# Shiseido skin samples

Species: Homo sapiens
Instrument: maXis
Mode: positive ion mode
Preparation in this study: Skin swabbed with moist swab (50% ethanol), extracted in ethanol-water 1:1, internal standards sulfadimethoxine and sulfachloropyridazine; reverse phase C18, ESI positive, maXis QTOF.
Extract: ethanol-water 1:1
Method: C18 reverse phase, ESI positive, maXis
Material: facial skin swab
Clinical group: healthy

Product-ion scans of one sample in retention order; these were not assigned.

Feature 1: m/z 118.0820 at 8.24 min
117.9581	21.5
118.0860	100.0

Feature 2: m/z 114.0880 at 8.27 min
99.0075	100.0

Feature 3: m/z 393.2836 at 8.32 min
113.1293	24.9
148.9961	7.8
149.0220	100.0
149.1336	7.2
150.0210	8.2
167.0335	70.1
174.9667	9.0
188.9963	10.9
257.0588	6.4
265.0282	7.3
279.1421	7.8
294.9485	9.2
351.9399	4.9
371.8701	8.9

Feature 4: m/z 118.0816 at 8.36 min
118.0857	100.0
118.1229	28.3

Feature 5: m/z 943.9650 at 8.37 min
174.0240	54.4
234.1804	65.1
286.8140	65.1
302.8188	100.0
435.3015	76.7
551.4200	78.7
615.7001	62.2
650.6401	72.8
765.2075	65.1
778.5513	63.1
785.3672	76.7
897.5825	62.2
941.5146	55.4
941.5576	59.3

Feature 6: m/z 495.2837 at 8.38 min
135.1138	60.2
179.1011	75.2
247.1644	95.6
284.7985	47.8
329.0509	15.9
367.8058	54.9
371.1634	40.7
372.6790	100.0
373.1837	73.5
382.8416	57.5
391.7843	39.9
454.6850	67.3
465.7947	61.1
477.2556	43.4

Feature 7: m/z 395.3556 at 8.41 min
145.0980	88.6
156.8886	61.5
158.9578	95.9
159.1123	100.0
162.1402	40.6
184.8904	70.9
201.1592	85.4
226.0567	67.7
268.2092	90.6
311.6778	22.9
331.1876	88.6
338.7835	57.3
393.2621	60.4
393.2906	76.0

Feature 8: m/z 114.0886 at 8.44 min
114.0883	100.0

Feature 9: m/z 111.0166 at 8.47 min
89.0009	65.8
91.0028	100.0

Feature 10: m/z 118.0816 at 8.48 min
114.9558	12.2
118.0852	100.0

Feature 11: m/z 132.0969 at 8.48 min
101.0187	28.8
112.0112	28.0
115.9638	23.2
117.9542	16.9
119.8846	7.9
120.0988	4.2
132.1006	100.0

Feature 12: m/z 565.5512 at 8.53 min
175.0986	22.8
190.8960	23.0
281.2987	17.9
282.2798	100.0
283.2939	24.7
284.8181	14.6
300.3060	14.6
308.9604	18.9
310.3111	69.0
311.3221	21.3
327.3336	45.8
336.9877	21.9
405.7470	14.4
563.5761	16.6

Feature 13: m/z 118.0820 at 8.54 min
118.0476	18.8
118.0863	100.0

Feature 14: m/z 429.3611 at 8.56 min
173.1290	93.5
199.1474	97.3
211.1453	100.0
214.1666	68.5
228.0691	75.0
286.9130	54.6
363.8034	31.5
367.0143	16.7
369.3207	73.2
384.3679	44.5
393.3654	52.8
411.3643	70.4
427.3028	34.3
427.3501	23.2

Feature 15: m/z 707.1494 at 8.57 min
80.9453	62.9
199.0687	77.9
300.0726	96.5
301.0622	100.0
356.0802	66.4
360.0276	55.8
361.0191	85.0
373.0949	76.1
374.1058	83.2
564.8163	54.9
567.9609	54.0
587.5103	42.5
692.4783	48.7
704.6460	83.2

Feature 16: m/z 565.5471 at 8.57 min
147.1176	11.1
162.9972	9.8
247.8670	13.8
281.2917	10.0
282.2775	100.0
309.3467	10.0
310.3206	44.4
311.3121	18.5
327.3366	32.4
351.3301	9.5
475.8363	15.2
500.8715	11.7
529.1938	10.5
545.3584	10.1

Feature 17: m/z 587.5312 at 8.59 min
191.8946	47.4
258.8251	100.0
263.1644	71.5
263.2009	59.1
302.8579	45.2
308.1806	46.7
313.9517	50.4
389.1767	49.6
416.7646	52.5
419.1961	59.1
440.8477	43.1
443.2916	77.4
506.6863	45.2
540.1080	49.6

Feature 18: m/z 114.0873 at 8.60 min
113.1032	28.1
114.0664	25.4
114.0909	100.0

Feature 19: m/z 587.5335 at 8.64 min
159.1100	20.0
162.0467	45.9
227.1957	100.0
248.8542	40.0
251.1249	26.3
270.1420	28.8
285.8112	28.8
286.9876	39.5
297.0726	28.8
302.8401	31.2
306.8143	24.4
471.3810	41.5
501.7569	24.9
585.5150	34.1

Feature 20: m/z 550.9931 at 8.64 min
101.0683	91.8
208.9019	61.5
227.2025	62.3
237.0765	65.6
282.2905	59.0
285.8103	52.4
340.8101	100.0
377.9897	60.6
385.1674	79.5
459.4725	66.4
530.1185	55.8
535.7270	59.0
537.0023	66.4
540.5186	90.2

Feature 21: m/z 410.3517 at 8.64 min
93.0751	6.2
130.0494	100.0
160.7996	6.9
186.8885	20.9
190.9014	17.0
282.8470	8.9
362.7682	8.0
385.8766	13.3

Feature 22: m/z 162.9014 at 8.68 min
114.9406	35.3
117.9779	100.0

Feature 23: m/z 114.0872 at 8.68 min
97.2150	3.4
114.0893	100.0

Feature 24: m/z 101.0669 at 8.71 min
100.1099	24.4
101.0712	100.0

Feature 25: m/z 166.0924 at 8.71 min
124.0601	100.0
125.0674	99.0
148.0814	100.0
150.0909	72.7

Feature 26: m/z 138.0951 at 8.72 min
80.9504	75.0
138.0946	100.0

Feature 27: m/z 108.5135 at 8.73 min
97.0075	100.0
99.5096	81.2

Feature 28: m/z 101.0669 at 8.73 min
101.0701	100.0

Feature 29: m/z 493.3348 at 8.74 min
158.9691	51.7
271.0070	71.0
315.1689	91.2
325.2693	49.1
326.2656	53.5
327.2465	100.0
356.2435	44.7
367.2445	61.4
427.2822	70.1
433.2805	45.6
477.4243	47.4
490.8221	62.3
491.3062	63.1
491.3338	83.3

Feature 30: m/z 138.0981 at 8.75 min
96.0686	27.2
138.0993	100.0

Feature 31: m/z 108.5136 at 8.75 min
99.5095	100.0

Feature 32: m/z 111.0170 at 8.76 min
82.9867	29.0
102.8618	30.6
109.0186	100.0

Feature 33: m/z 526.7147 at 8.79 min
99.0602	28.4
178.8970	13.8
190.9012	100.0
191.8993	41.7
208.9144	77.9
246.8896	20.7
269.8518	19.5
279.1834	19.8
294.1720	15.2
336.8578	24.4
341.2397	21.3
379.7916	10.9
403.9212	10.3
485.3203	13.8

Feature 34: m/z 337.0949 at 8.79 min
165.0616	100.0
216.7689	19.4
256.2599	68.8
275.9249	43.0
296.3370	81.8
329.8881	64.5
335.1648	87.1
335.2543	60.2

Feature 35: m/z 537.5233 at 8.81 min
113.0921	9.8
115.1086	12.1
180.9130	11.1
198.8659	15.7
225.2505	11.1
281.2977	11.8
282.2770	100.0
283.2823	35.6
299.2997	21.6
311.3180	15.5
347.1414	8.7
444.7142	9.9
499.2780	9.5
517.2717	10.5

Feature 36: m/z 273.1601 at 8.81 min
108.0428	55.8
161.0550	100.0
213.8461	78.8

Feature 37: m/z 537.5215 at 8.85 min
241.1458	2.2
253.0414	3.3
281.2959	20.5
282.2786	100.0
283.2838	13.9
299.3059	18.1
300.3127	7.1
310.3202	3.4
341.0444	3.1
365.8105	2.5
374.8503	2.5
486.9525	2.6
499.2777	2.8
535.2474	2.8

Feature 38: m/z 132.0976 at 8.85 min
91.0082	87.2
111.0202	70.7
115.9626	100.0
116.9659	14.6
117.0016	56.7

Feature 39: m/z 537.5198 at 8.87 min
231.0590	1.8
247.9619	1.2
281.2953	39.4
282.2786	100.0
283.2837	15.4
284.9249	1.5
299.3061	19.6
300.3055	4.3
305.1983	1.8
347.8935	1.8
398.9740	1.3
442.8673	1.4
478.2958	2.0
508.4682	1.3

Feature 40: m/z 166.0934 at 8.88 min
124.1023	12.1
139.1066	62.1
148.0845	75.0
150.0661	100.0

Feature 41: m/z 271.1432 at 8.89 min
90.0517	17.9
104.0757	60.4
185.1333	100.0

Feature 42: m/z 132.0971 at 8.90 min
86.0961	56.8
111.0193	26.3
132.0975	100.0

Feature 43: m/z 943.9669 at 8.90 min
117.0871	74.0
190.8987	77.0
213.1071	100.0
254.8358	79.0
272.1161	74.0
300.7782	77.0
354.1027	90.0
377.7419	62.0
560.5133	53.0
604.5921	70.0
617.9272	94.0
650.7693	65.0
744.8726	70.0
777.5358	54.0

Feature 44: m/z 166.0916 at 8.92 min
126.0726	100.0
127.9624	38.9
137.9664	67.6
149.0729	54.6

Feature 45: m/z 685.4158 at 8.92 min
97.0597	53.2
101.0659	54.0
131.1044	56.3
180.8737	49.2
190.8997	100.0
345.2252	77.7
358.8081	57.9
395.1833	62.6
443.3503	46.8
447.2864	50.0
459.7367	47.6
460.8473	51.6
467.8534	51.6
683.4699	96.8

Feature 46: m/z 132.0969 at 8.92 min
86.0964	98.8
109.0206	19.6
116.9692	30.8
117.9547	17.8
132.0979	100.0

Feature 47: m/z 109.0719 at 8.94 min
99.5113	64.6
99.5561	4.0
109.0756	100.0

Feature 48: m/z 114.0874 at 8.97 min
96.0792	100.0

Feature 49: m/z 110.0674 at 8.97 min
79.0562	3.8
110.0702	100.0

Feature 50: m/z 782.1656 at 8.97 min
140.0671	62.4
149.0422	74.2
243.0811	58.7
357.0579	100.0
372.0934	70.1
373.1031	87.1
374.0978	70.1
375.0694	57.7
431.0701	54.1
445.1178	61.8
447.1278	63.9
614.8269	63.9
652.0679	57.2
778.0925	58.7

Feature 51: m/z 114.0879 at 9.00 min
114.0539	8.0
114.0590	10.7
114.0895	100.0

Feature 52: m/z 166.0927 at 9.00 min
107.0524	20.2
107.0624	21.3
124.0845	23.3
148.0829	28.6
149.0714	37.8
166.0957	100.0

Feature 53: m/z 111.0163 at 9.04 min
99.5089	44.5
99.5786	100.0
100.7830	17.2
108.5151	66.4
109.5115	74.2

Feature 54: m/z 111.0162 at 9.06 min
110.0739	100.0
111.0154	15.6
111.0619	28.9
111.0886	70.7

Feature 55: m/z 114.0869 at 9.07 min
113.0765	15.5
113.1065	16.3
114.0904	100.0
114.2170	3.3

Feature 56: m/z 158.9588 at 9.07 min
90.9787	100.0
158.9601	31.3

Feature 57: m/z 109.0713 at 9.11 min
108.0579	10.2
108.5204	42.2
109.0724	100.0

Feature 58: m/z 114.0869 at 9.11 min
97.0015	5.2
114.0905	100.0

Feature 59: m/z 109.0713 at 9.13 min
109.0352	33.6
109.0743	100.0
109.0997	60.0

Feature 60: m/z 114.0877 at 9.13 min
96.0800	12.4
114.0914	100.0

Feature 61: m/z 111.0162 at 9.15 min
84.9455	94.3
106.9978	100.0
108.8554	54.3

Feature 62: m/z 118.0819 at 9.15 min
118.0846	100.0

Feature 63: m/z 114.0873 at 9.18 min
113.0683	18.7
113.1032	10.1
114.0622	29.7
114.0920	100.0
114.1347	30.3

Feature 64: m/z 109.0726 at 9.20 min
109.0764	100.0
109.5177	12.8

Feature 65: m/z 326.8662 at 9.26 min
158.9642	52.1
180.0939	38.3
220.8668	34.0
245.8842	43.6
254.2946	9.6
261.0725	52.6
278.9237	27.7
279.9073	100.0
280.9112	26.1
323.9803	37.2
324.1335	9.6
325.2747	46.3

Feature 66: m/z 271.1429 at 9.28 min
101.0680	100.0
116.9031	24.7
151.9441	75.3
213.1179	90.9
214.0951	31.2
246.0551	54.5
247.9662	67.5
253.1478	41.6

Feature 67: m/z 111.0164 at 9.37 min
99.5080	82.3
100.5104	100.0

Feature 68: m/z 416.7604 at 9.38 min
80.9465	100.0
107.9644	61.7
179.0374	67.3
184.8867	80.4
190.9027	62.6
245.8710	52.3
297.1188	65.4
301.1385	65.4
339.1884	53.3
369.7937	57.9
375.9060	48.6
414.1180	39.3
415.2287	96.3

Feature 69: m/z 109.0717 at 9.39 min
108.0921	18.5
109.0238	22.9
109.0761	100.0
109.1123	11.3

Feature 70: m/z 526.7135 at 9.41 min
164.1211	34.8
190.8997	100.0
191.9070	24.2
208.9085	24.9
226.9447	22.5
261.9631	33.1
265.2358	21.8
277.8550	20.5
299.1167	22.9
366.9758	22.9
375.0856	33.4
449.2935	18.1
469.0608	18.8
501.7005	19.5

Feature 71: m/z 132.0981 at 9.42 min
97.9494	13.4
100.0139	19.4
101.0729	3.4
115.9721	5.2
117.0553	19.4
126.9622	17.0
132.1006	100.0

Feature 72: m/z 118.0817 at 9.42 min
118.0861	100.0
118.1163	15.4

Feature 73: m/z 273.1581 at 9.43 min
145.0942	44.0
173.1451	100.0
228.1313	86.7
235.7791	56.0

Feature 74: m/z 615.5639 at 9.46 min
145.0072	90.4
185.8966	100.0
190.9086	52.7
219.0576	44.8
230.0435	55.3
279.1219	62.3
280.9105	58.8
443.6989	50.0
447.2916	70.2
468.9776	57.9
548.0095	45.6
559.5403	49.2
613.3268	47.4
613.7128	85.1

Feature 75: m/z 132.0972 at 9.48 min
86.0919	48.9
86.9927	14.8
101.0123	93.3
111.0269	100.0
124.9648	41.5

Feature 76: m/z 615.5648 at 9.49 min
80.9519	83.9
133.0756	51.6
166.0879	82.8
202.1886	19.4
227.1993	93.6
303.0076	72.1
343.7661	100.0
364.8992	75.3
384.7787	52.7
433.3051	33.3
481.0033	19.4
520.8949	51.6
561.7498	53.8
603.0667	48.4

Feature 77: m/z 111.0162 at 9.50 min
108.8714	100.0

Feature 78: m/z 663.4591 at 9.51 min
170.0253	69.3
207.9899	50.9
286.9841	47.4
306.8107	64.0
371.2762	44.7
381.0311	100.0
392.8857	64.0
399.8507	69.3
426.8008	43.9
497.3785	43.9
513.0025	82.5
612.9014	49.1
639.3871	70.2
648.7861	52.6

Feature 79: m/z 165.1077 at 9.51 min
80.9571	65.4
124.0892	100.0
125.0858	70.7
143.0234	13.5
146.9431	65.4
148.0816	56.4
149.0621	52.6

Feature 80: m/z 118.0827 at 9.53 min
117.9582	17.9
118.0878	100.0

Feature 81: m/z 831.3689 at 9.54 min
226.9176	19.4
267.0126	23.6
299.0631	22.5
328.1944	24.2
352.8065	21.4
355.0743	19.1
429.0961	29.9
539.0942	35.3
621.3909	36.7
663.4841	100.0
664.4816	41.6
665.4853	27.9
808.3513	19.7
822.7611	27.6

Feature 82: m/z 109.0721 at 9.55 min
108.0896	25.2
109.0732	100.0

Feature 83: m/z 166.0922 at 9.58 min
83.0586	66.9
124.0837	50.7
125.0792	100.0

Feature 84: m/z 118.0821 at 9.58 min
117.0669	6.4
118.0840	100.0

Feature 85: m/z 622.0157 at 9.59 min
101.0588	48.0
117.0905	64.2
151.1073	99.2
208.8823	70.7
287.9448	100.0
315.9384	54.5
320.2285	55.3
393.2609	55.3
411.9823	49.6
413.9675	59.4
454.8232	61.0
540.0048	74.8
558.0312	55.3
559.5166	64.2

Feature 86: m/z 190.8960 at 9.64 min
148.0871	100.0
149.0707	38.9
150.0992	67.8
159.8867	20.0

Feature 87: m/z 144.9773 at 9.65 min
103.9591	10.5
121.9645	76.5
122.1539	2.6
123.8733	11.0
123.9693	13.8
131.9606	7.1
144.9803	100.0

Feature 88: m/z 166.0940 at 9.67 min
120.0767	12.2
124.0839	39.1
148.0910	17.7
150.0677	23.3
152.9494	12.2
166.0971	100.0

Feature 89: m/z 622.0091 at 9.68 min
148.0685	61.4
245.9416	91.1
259.1253	70.3
291.9447	79.2
293.8561	86.1
294.9308	74.2
305.9817	74.2
392.0421	94.1
411.2489	68.3
438.2964	73.3
466.9596	86.1
486.9734	63.4
558.0139	100.0
588.7350	59.4

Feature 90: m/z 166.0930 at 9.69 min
124.0875	100.0
125.0887	71.5

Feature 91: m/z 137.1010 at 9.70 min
95.0601	100.0
117.9583	85.9
